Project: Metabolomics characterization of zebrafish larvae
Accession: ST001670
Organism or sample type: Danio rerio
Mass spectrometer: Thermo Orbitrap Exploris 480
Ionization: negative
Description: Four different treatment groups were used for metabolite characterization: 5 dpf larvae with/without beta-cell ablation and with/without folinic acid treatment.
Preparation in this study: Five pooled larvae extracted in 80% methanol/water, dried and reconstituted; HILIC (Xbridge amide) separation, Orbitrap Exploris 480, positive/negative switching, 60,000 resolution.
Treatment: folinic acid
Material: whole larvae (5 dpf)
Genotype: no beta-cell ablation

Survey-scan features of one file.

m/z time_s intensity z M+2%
92.011 606 5.1e4 - -
116.929 607 3.4e5 - -
96.970 608 4.9e5 - -
96.970 610 5.2e5 - -
116.929 610 3.4e5 - -
120.032 611 2.2e5 - -
83.025 611 2.5e5 - -
106.041 611 1.1e5 - -
120.032 615 1.7e5 1 -
96.970 616 5.7e5 - -
119.035 616 2.8e5 - -
112.986 616 2.2e5 - -
94.981 616 1.3e5 - -
103.015 617 1.3e5 - -
93.009 617 1.3e5 - -
202.090 617 4.9e4 - -
83.025 618 1.7e5 - -
120.032 620 1.7e5 - -
202.091 620 5.0e4 - -
119.035 621 2.6e5 - -
112.986 621 2.1e5 - -
140.986 621 1.7e5 - -
88.004 621 1.6e5 - -
94.981 622 1.2e5 - -
75.009 625 1.1e5 - -
116.929 627 4.5e5 - -
126.965 627 2.8e5 - -
126.965 630 2.6e5 - -
121.030 630 2.1e5 - -
85.004 634 5.1e5 - -
83.025 635 1.2e5 - -
112.986 636 3.8e5 - -
120.032 636 2.1e5 - -
78.959 636 1.0e5 - -
182.032 636 6.9e4 - -
159.114 636 5.1e4 - -
124.002 636 3.2e5 1 -
131.083 636 2.3e5 - -
227.101 636 2.1e5 - -
173.958 636 2.0e5 - -
174.947 636 1.9e5 - -
179.056 636 1.4e5 - -
314.930 636 1.3e5 - -
103.015 636 1.3e5 - -
158.989 636 8.7e4 - -
165.040 636 7.4e4 - -
85.030 636 6.0e4 - -
156.005 636 5.3e4 - -
197.994 636 4.9e4 - -
152.109 637 2.1e5 - -
213.086 637 1.0e5 - -
249.100 637 5.4e4 - -
251.090 637 5.1e4 - -
94.981 638 3.6e5 - -
243.075 638 8.5e4 - -
229.060 638 5.2e4 - -
85.004 638 5.7e5 1 -
179.038 638 3.7e5 - -
204.059 638 1.4e5 1 -
235.115 638 9.1e4 - -
165.023 638 6.5e4 - -
166.984 639 2.1e5 - -
252.988 639 1.0e5 - -
241.085 639 9.3e4 - -
74.025 639 7.4e4 - -
187.996 639 5.0e4 - -
196.994 640 4.5e5 - -
319.064 640 9.6e4 - -
221.031 640 7.3e4 - -
135.030 640 5.1e4 - -
265.075 640 2.2e5 - -
137.028 640 1.5e5 - -
99.006 640 1.0e5 - -
123.902 640 6.4e4 - -
136.991 640 4.9e4 - -
133.014 641 5.4e5 - -
154.947 641 2.2e5 - -
270.003 641 1.7e5 - -
243.062 641 1.5e5 - -
134.047 641 1.4e5 - -
227.005 641 1.2e5 - -
156.001 641 1.1e5 - -
155.066 641 1.0e5 - -
96.976 641 7.5e4 - -
130.087 641 5.8e4 - -
84.991 641 5.3e4 - -
152.047 641 4.8e4 - -
112.986 642 4.2e5 - -
191.020 642 3.6e5 - -
505.989 642 8.8e4 - -
345.009 642 6.7e4 - -
163.025 642 5.5e4 - -
129.019 642 5.3e4 - -
89.024 643 1.6e5 - -
94.981 644 2.8e5 - -
202.091 644 5.4e4 - -
187.120 645 1.3e5 - -
105.019 645 1.3e5 - -
87.009 645 1.1e5 - -
271.081 645 5.8e4 - -
323.146 645 5.3e4 - -
85.004 646 5.3e5 - -
183.113 646 2.5e5 - -
115.040 646 1.5e5 - -
271.999 646 7.2e4 - -
117.019 646 5.8e4 - -
255.108 647 1.2e5 - -
119.035 647 5.4e5 - -
140.986 647 3.5e5 - -
256.961 647 7.1e4 - -
111.020 647 6.4e4 - -
117.046 648 1.1e5 - -
165.023 649 6.8e4 - -
251.059 649 5.9e4 - -
241.092 649 5.2e4 - -
116.072 649 4.9e4 - -
269.212 650 5.2e4 - -
120.032 651 2.5e5 - -
119.017 651 1.3e5 - -
202.091 651 5.5e4 - -
85.004 652 5.5e5 - -
232.925 653 2.4e5 - -
202.066 653 5.4e4 - -
232.979 654 3.0e5 - -
218.964 656 1.0e5 - -
279.039 656 8.4e4 - -
277.060 657 5.7e4 - -
310.902 659 4.9e4 - -
244.985 660 5.1e4 - -
112.986 661 4.1e5 - -
174.954 662 1.2e5 - -
226.996 662 6.6e4 - -
220.971 664 6.2e4 - -
185.028 665 4.2e5 - -
89.024 666 1.9e5 - -
250.982 666 1.0e5 - -
71.014 666 6.9e4 - -
104.043 667 2.0e5 - -
83.025 667 1.2e5 - -
94.981 667 2.4e5 - -
78.959 669 6.4e4 - -
85.005 672 5.3e5 1 -
75.009 675 9.7e4 - -
120.032 675 2.5e5 - -
286.912 675 8.5e4 - -
210.932 676 1.3e5 - -
350.860 676 1.0e5 - -
208.935 677 2.9e5 - -
284.920 677 7.0e4 - -
121.016 677 5.5e4 - -
104.043 679 2.0e5 - -
202.091 680 5.6e4 - -
304.034 680 5.1e4 - -
97.041 684 8.6e4 - -
126.965 686 3.2e5 - -
99.009 686 7.0e4 - -
96.970 691 5.3e5 - -
113.024 691 5.4e4 - -
202.091 691 5.7e4 - -
120.032 698 2.5e5 - -
147.959 698 1.3e5 - -
227.202 700 6.2e4 - -
313.239 701 5.9e4 - -
126.965 702 3.1e5 - -
94.981 702 1.8e5 - -
202.066 702 5.5e4 - -
85.004 703 5.8e5 1 -
104.043 706 2.1e5 - -
120.032 706 1.6e5 - -
328.045 711 5.8e4 - -
202.091 711 5.5e4 - -
194.989 711 4.9e4 - -
117.929 713 1.4e5 - -
273.883 714 1.6e5 - -
274.880 714 8.8e4 - -
305.023 715 4.9e4 - -
182.989 716 1.4e5 - -
112.052 716 1.3e5 - -
150.067 716 5.3e4 - -
202.091 716 4.9e4 - -
119.035 717 5.3e5 - -
121.029 717 3.8e5 1 -
202.066 717 5.9e4 - -
126.965 717 3.3e5 - -
134.895 717 1.1e5 - -
117.929 718 1.5e5 - -
114.934 718 6.8e4 - -
237.952 719 1.1e5 - -
146.025 720 7.5e4 - -
233.155 721 5.2e4 - -
171.103 722 1.1e5 - -
151.040 722 8.2e4 - -
202.091 722 6.0e4 - -
171.139 722 4.9e4 - -
117.046 723 1.1e5 - -
161.046 723 9.6e4 - -
88.988 724 6.8e4 - -
98.972 725 1.3e5 - -
150.042 725 7.2e4 - -
85.004 726 4.5e5 - -
642.092 726 1.2e5 - -
156.912 726 5.8e4 - -
147.030 728 1.5e5 - -
156.997 728 1.6e5 - -
202.091 729 5.8e4 - -
202.066 730 5.4e4 - -
157.123 731 8.7e4 - -
112.986 731 3.8e5 - -
143.916 731 3.8e5 - -
223.020 731 1.0e5 - -
185.043 731 9.5e4 - -
215.960 731 7.3e4 - -
202.091 733 5.1e4 - -
96.970 734 5.5e5 - -
89.024 736 1.8e5 - -
85.004 738 4.0e5 - -
78.959 740 5.6e4 - -
101.024 740 1.8e5 1 -
112.986 742 3.4e5 - -
176.936 743 1.8e5 - -
103.043 746 7.6e4 - -
118.016 747 5.1e4 - -
105.019 750 1.4e5 - -
232.975 752 7.4e4 - -
218.006 752 6.5e4 - -
312.849 752 5.5e4 - -
112.986 752 3.3e5 - -
318.848 753 9.0e4 - -
315.849 755 6.3e4 - -
89.024 756 1.7e5 - -
91.004 756 1.4e5 - -
202.987 758 2.8e5 - -
283.264 758 1.3e5 - -
103.042 758 7.6e4 - -
204.904 758 7.0e4 - -
340.796 758 5.1e4 - -
239.871 758 5.1e5 - -
236.870 758 4.4e5 - -
255.233 761 2.4e5 - -
143.916 766 3.9e5 - -
174.934 767 7.8e4 - -
305.023 767 6.6e4 - -
112.986 768 3.2e5 - -
232.975 768 7.5e4 - -
159.894 769 3.6e5 - -
161.894 769 2.3e5 - -
164.895 769 2.2e5 - -
103.042 769 7.8e4 - -
99.926 769 7.2e4 - -
202.091 769 6.2e4 - -
129.056 769 9.9e4 - -
162.982 769 9.8e4 - -
315.938 769 6.9e4 1 -
143.071 769 6.9e4 - -
256.236 769 5.0e4 - -
156.895 770 3.5e5 - -
158.893 770 2.0e5 - -
169.995 770 1.2e5 - -
184.010 771 5.7e5 1 11
242.873 771 5.2e5 - -
158.939 771 5.0e5 - -
160.893 771 4.1e5 - -
236.992 771 9.6e4 - -
283.029 771 8.0e4 - -
316.847 771 7.5e4 - -
151.040 771 7.1e4 - -
159.939 771 7.0e4 - -
202.965 771 6.6e4 - -
132.923 771 4.9e4 - -
143.916 772 4.2e5 - -
157.087 772 1.1e5 - -
74.025 772 6.5e4 - -
188.972 772 5.4e4 - -
112.986 772 3.1e5 - -
71.014 772 5.4e4 - -
135.045 773 8.4e4 - -
172.994 773 8.1e4 - -
241.870 773 6.4e4 - -
96.970 774 3.4e5 - -
192.911 774 2.0e5 - -
210.901 774 8.2e4 - -
189.007 774 7.3e4 - -
112.986 775 3.2e5 - -
196.903 775 1.9e5 - -
232.975 776 8.8e4 - -
188.011 776 5.6e4 - -
143.916 777 3.8e5 - -
187.905 777 5.1e4 - -
187.010 778 4.5e5 - -
203.023 778 2.5e5 - -
185.963 778 2.3e5 - -
273.891 778 2.0e5 - -
255.880 778 5.6e4 - -
121.016 779 7.0e4 - -
234.976 779 6.9e4 - -
144.916 779 5.5e4 - -
120.032 780 2.5e5 - -
146.035 780 5.6e4 - -
93.021 784 7.5e4 - -
202.069 784 6.5e4 1 -
126.965 791 2.5e5 - -
93.021 791 9.9e4 - -
135.042 791 8.5e4 - -
118.016 791 5.8e4 - -
120.032 801 2.8e5 - -
126.965 801 2.4e5 - -
93.021 801 1.0e5 - -
80.002 801 7.7e4 - -
120.032 811 2.0e5 - -
80.002 811 4.9e4 - -
80.002 816 6.5e4 - -
126.965 821 2.3e5 - -
120.032 821 2.0e5 - -
93.021 821 9.5e4 - -
93.021 832 7.1e4 - -
126.965 839 2.3e5 - -
120.032 839 1.7e5 - -
147.959 839 7.7e4 - -
120.032 846 2.4e5 - -
93.021 846 1.0e5 1 -
80.002 846 5.6e4 - -
126.965 847 2.6e5 - -
126.965 851 2.7e5 - -
80.002 851 5.1e4 - -
93.021 852 8.0e4 - -
126.965 861 3.0e5 - -
93.021 861 8.6e4 - -
80.002 861 6.0e4 - -
121.016 861 5.2e4 - -
93.021 875 7.4e4 - -
80.002 875 4.9e4 - -
202.069 881 4.9e4 - -
126.965 886 3.3e5 - -
120.032 886 2.4e5 - -
93.021 886 1.0e5 - -
80.002 886 7.1e4 - -
126.965 896 2.8e5 - -
121.016 896 5.4e4 - -
126.965 910 2.7e5 - -
93.021 910 7.1e4 1 -
202.069 916 5.0e4 - -
80.002 916 5.5e4 - -
93.021 924 7.3e4 - -
126.965 931 3.0e5 - -
80.002 931 6.8e4 - -
93.021 936 1.0e5 - -
126.965 940 2.6e5 - -
120.032 941 2.4e5 - -
93.021 941 8.8e4 - -
80.002 941 6.4e4 - -
126.965 945 2.6e5 - -
120.032 945 1.6e5 - -
126.965 949 2.6e5 - -
126.965 961 3.2e5 - -
93.021 961 9.7e4 1 -
126.965 971 3.5e5 - -
120.032 971 2.4e5 - -
147.959 971 1.2e5 - -
93.021 971 1.1e5 - -
80.002 971 6.3e4 - -
121.016 971 5.4e4 - -
93.021 975 9.2e4 - -
126.965 978 2.9e5 - -
126.965 986 3.4e5 - -
120.032 986 2.3e5 - -
93.021 986 1.1e5 - -
80.002 986 7.0e4 - -
126.965 996 3.3e5 - -
120.032 996 1.8e5 - -
80.002 1003 5.1e4 - -
93.021 1011 8.2e4 - -
